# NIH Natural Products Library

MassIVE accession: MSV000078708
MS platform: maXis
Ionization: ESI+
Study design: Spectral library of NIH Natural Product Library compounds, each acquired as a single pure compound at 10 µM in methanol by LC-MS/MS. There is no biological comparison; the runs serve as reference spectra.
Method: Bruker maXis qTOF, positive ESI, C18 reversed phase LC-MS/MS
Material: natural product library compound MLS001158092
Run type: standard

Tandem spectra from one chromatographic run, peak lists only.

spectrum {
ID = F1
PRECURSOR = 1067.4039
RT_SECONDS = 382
# m/e  Int.
132.9893  36
223.9039  36
224.9415  41
312.1754  31
439.1834  36
483.1772  31
505.8539  39
537.4152  34
553.3718  100
554.3503  39
554.4083  32
555.3661  34
555.3776  79
562.2696  34
630.2866  39
631.1363  40
687.3505  39
834.4019  31
}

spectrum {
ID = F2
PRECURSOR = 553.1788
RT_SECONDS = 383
# m/e  Int.
139.0755  17
173.0823  16
196.1486  16
215.0850  13
248.8428  18
253.1120  22
271.1544  22
319.0988  16
322.2816  14
362.2254  17
371.1625  37
469.0334  14
481.2805  17
519.8486  20
543.3234  16
545.4224  14
551.3581  100
551.4443  18
}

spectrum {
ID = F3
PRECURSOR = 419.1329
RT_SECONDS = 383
# m/e  Int.
112.0493  91
140.8697  9
149.0230  70
156.0851  72
164.9169  78
173.0741  100
203.0770  56
216.9806  44
229.0435  67
279.0538  46
305.1476  100
309.0397  50
355.1129  65
359.6693  63
379.4056  35
403.1681  87
413.4373  37
417.2360  48
}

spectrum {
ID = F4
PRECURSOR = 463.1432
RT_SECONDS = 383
# m/e  Int.
156.0726  60
171.0612  33
173.0793  53
173.1919  49
206.0659  49
216.9864  37
226.9459  40
234.9945  40
339.1649  51
362.2329  49
365.1483  85
377.1914  48
383.1610  100
390.0982  39
392.1962  48
395.0986  36
397.1148  40
415.8811  61
}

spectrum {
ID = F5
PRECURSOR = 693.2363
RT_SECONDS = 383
# m/e  Int.
226.9549  82
271.1446  66
319.9811  67
347.2618  57
369.1369  80
371.1585  100
372.6517  59
381.1405  61
445.1389  64
503.2656  59
511.0915  67
537.4016  70
538.3951  80
539.4150  64
560.0680  62
689.8785  80
690.5615  59
690.9088  70
}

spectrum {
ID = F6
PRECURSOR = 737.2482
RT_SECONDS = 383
# m/e  Int.
230.1896  53
273.1770  84
301.1865  55
330.2117  48
371.1510  55
439.1544  58
446.1640  47
477.8243  52
504.0205  52
505.1024  48
507.1352  47
513.0732  53
537.4476  53
538.3801  77
558.7829  60
576.9662  100
649.4526  63
735.5948  69
}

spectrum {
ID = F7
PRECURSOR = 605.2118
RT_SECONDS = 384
# m/e  Int.
128.9534  61
156.0701  75
215.9469  82
264.9211  43
271.1544  98
298.3505  26
374.8873  59
437.2379  33
494.9332  38
504.0920  61
525.1122  52
529.1333  41
537.3894  100
539.4088  70
579.5411  43
595.8877  36
597.2877  25
602.4792  64
}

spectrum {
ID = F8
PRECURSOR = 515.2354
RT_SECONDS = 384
# m/e  Int.
105.0003  20
106.9925  14
115.0189  56
115.9936  14
127.1517  13
133.0333  15
143.0170  100
144.0225  25
145.0139  32
161.0498  14
246.8783  13
280.7487  14
294.9330  12
324.1566  18
349.1858  14
420.3497  12
473.3063  17
493.2523  14
}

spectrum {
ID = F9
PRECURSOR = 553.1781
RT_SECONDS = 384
# m/e  Int.
103.0137  38
128.9557  50
143.0347  55
166.9448  66
199.0892  59
256.1132  59
311.2971  46
312.2284  49
322.0495  51
350.8241  45
374.1903  50
387.2771  42
401.1428  37
447.2663  46
464.4672  43
473.3539  39
518.0760  41
551.3433  100
}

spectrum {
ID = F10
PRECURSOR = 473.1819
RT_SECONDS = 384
# m/e  Int.
107.0851  48
116.0536  40
172.1171  66
216.1137  43
224.0410  31
227.2879  44
239.0547  100
275.1313  32
305.1547  36
323.1165  91
324.1136  37
371.1627  38
391.1526  40
397.2776  38
400.4615  62
419.1835  45
429.2841  36
429.7419  42
}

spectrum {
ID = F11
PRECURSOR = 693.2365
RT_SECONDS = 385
# m/e  Int.
226.9430  57
280.8788  55
371.1607  53
383.9473  81
412.9277  57
427.2124  100
430.3115  86
483.1688  52
519.8398  67
524.2189  57
537.4309  53
550.1226  86
551.1033  71
576.6797  57
579.0911  53
585.0981  53
613.4474  53
683.8751  52
}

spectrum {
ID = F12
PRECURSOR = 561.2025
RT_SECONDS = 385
# m/e  Int.
126.0544  100
168.1118  72
180.1170  94
257.9831  74
268.0858  28
271.0398  42
276.1160  70
282.2681  48
315.1365  80
352.8700  62
403.1744  78
404.1581  78
442.1459  62
461.0720  30
474.4371  16
520.3073  90
529.8159  64
559.4467  44
}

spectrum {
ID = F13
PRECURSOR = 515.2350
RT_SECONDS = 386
# m/e  Int.
101.9640  14
104.9994  23
115.0204  39
116.0236  14
121.0330  14
133.0329  15
134.0335  14
143.0175  100
144.0172  13
148.9211  13
161.0319  28
283.0880  14
343.1943  12
348.7918  14
371.1527  13
372.1772  16
423.1537  16
461.7562  14
}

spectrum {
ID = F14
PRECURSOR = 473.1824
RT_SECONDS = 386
# m/e  Int.
177.8219  51
177.9547  87
210.9400  47
229.0768  96
239.0623  81
304.2929  53
310.1255  58
312.2988  72
319.1452  77
322.8537  92
323.1148  58
324.0743  100
369.1371  58
390.1456  51
426.2217  74
457.3275  64
462.4193  81
466.9069  45
}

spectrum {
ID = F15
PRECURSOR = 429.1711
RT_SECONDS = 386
# m/e  Int.
198.9320  52
244.1154  35
256.9293  41
266.1830  40
275.8350  30
309.2634  42
311.2893  38
311.2946  100
312.7632  10
313.2421  16
323.1184  45
324.3323  34
345.2511  31
362.4074  40
371.1625  33
372.1719  42
381.0980  39
383.1639  34
}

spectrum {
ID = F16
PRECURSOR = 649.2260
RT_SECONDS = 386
# m/e  Int.
118.0151  48
133.9345  73
135.0007  48
173.0794  70
185.7999  100
217.1391  44
226.9516  52
264.9019  52
339.1469  63
349.2938  51
372.1603  49
373.2746  62
384.1658  59
455.8986  44
537.3948  56
546.8227  48
549.4741  49
649.2349  71
}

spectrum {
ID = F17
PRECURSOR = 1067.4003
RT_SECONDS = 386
# m/e  Int.
226.9453  28
301.1279  28
313.1682  52
313.1999  28
321.9960  32
339.1578  27
371.1745  37
503.8108  32
537.3926  28
538.3999  39
551.4134  67
553.3666  100
554.3678  47
555.3466  62
556.3807  37
621.8215  28
769.7967  27
813.0851  35
}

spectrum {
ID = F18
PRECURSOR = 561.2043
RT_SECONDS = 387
# m/e  Int.
195.1855  100
203.9403  69
261.2284  69
293.1507  80
293.1729  97
293.1938  64
294.1748  66
312.2918  75
312.8724  75
351.0144  64
375.6549  69
381.7861  69
454.8751  66
470.1768  77
517.6823  74
533.8506  67
557.4527  66
558.8022  64
}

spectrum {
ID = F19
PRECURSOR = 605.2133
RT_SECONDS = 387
# m/e  Int.
161.0953  51
162.9243  37
194.8798  41
202.2073  56
254.9234  48
277.1091  39
293.8984  48
301.1418  35
306.2403  37
413.8302  43
473.7483  40
517.3699  33
537.4014  100
538.4106  49
543.4631  41
600.9224  40
603.3594  46
603.6626  39
}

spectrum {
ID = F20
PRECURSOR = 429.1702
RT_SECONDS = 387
# m/e  Int.
105.0661  48
171.1082  21
176.1195  26
203.0544  36
231.9536  17
311.2955  100
313.2950  45
321.0254  9
371.1667  32
376.8903  35
408.2779  36
424.0509  16
}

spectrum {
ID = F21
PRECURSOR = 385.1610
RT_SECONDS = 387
# m/e  Int.
127.9632  100
157.9382  29
164.8173  29
217.1039  68
269.0547  100
270.2509  54
293.2539  57
324.3217  36
325.3224  62
383.4095  39
}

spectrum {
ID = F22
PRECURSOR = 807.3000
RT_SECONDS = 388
# m/e  Int.
226.9581  7
280.2355  7
313.2035  7
385.1535  8
392.3148  8
467.3414  9
478.1598  7
498.4378  8
537.3922  100
537.4695  9
538.4042  35
539.3766  9
539.4130  19
541.7085  7
555.3307  7
565.0392  7
673.3092  8
756.6448  7
}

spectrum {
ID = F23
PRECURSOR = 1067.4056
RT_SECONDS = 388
# m/e  Int.
256.1165  27
302.1788  25
385.1762  25
387.1207  21
436.1236  21
439.1496  20
519.9036  36
537.3942  57
538.4053  34
549.6235  25
551.4214  21
553.3655  100
554.3671  84
555.3882  34
593.9125  21
625.9976  22
701.7651  24
1061.5708  25
}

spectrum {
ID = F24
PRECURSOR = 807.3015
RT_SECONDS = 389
# m/e  Int.
226.9523  9
283.2421  16
291.2193  12
296.1923  11
326.9686  10
329.9589  10
332.9409  13
335.2182  13
344.2127  10
403.0706  15
467.2037  9
531.8016  13
537.3917  100
537.4850  10
538.3981  19
541.3911  12
569.9939  10
787.1220  9
}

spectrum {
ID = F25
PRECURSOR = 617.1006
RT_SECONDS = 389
# m/e  Int.
180.9648  31
240.9594  42
327.3034  36
409.1453  79
467.2056  35
482.2404  30
494.9691  29
506.3381  30
543.3935  34
543.6719  38
572.2702  100
573.2633  64
573.2988  57
577.3107  31
577.3436  43
579.3116  33
588.2682  45
589.2653  29
}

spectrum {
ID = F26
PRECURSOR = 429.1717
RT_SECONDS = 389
# m/e  Int.
98.9856  6
216.9808  27
241.0837  20
309.2919  12
310.8515  12
311.2989  100
312.2972  26
313.7638  5
371.1513  24
371.2357  27
385.1652  17
409.9243  11
}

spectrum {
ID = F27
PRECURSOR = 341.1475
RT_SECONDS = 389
# m/e  Int.
124.1245  21
133.0698  83
187.8320  9
227.0871  100
237.9972  57
241.2444  70
301.8676  72
}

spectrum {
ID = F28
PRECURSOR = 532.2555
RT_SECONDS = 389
# m/e  Int.
110.9754  39
115.0247  63
116.0279  22
143.0180  100
145.0269  53
197.9732  26
231.1389  44
252.0905  31
301.2247  35
317.1147  21
336.9915  34
342.2622  38
349.0484  22
386.1736  41
403.1985  40
415.2444  35
473.3238  23
530.3798  41
}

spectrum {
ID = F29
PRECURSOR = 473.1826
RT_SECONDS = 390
# m/e  Int.
137.0061  70
152.0118  56
154.0825  53
176.9789  64
178.2282  68
184.8786  52
204.9618  57
211.0556  57
239.0699  53
276.8838  51
287.1307  55
323.1024  100
345.1364  57
365.0911  61
390.1544  92
444.2535  65
470.2932  57
471.3080  53
}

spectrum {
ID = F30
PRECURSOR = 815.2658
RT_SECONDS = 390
# m/e  Int.
297.2412  14
299.1762  15
303.2002  14
357.2089  16
372.1543  15
456.2853  13
478.1770  14
503.7482  13
514.8918  12
532.0952  12
536.2213  14
536.7007  14
537.3916  100
537.4941  17
538.4042  44
539.3946  17
540.3957  22
556.8465  16
}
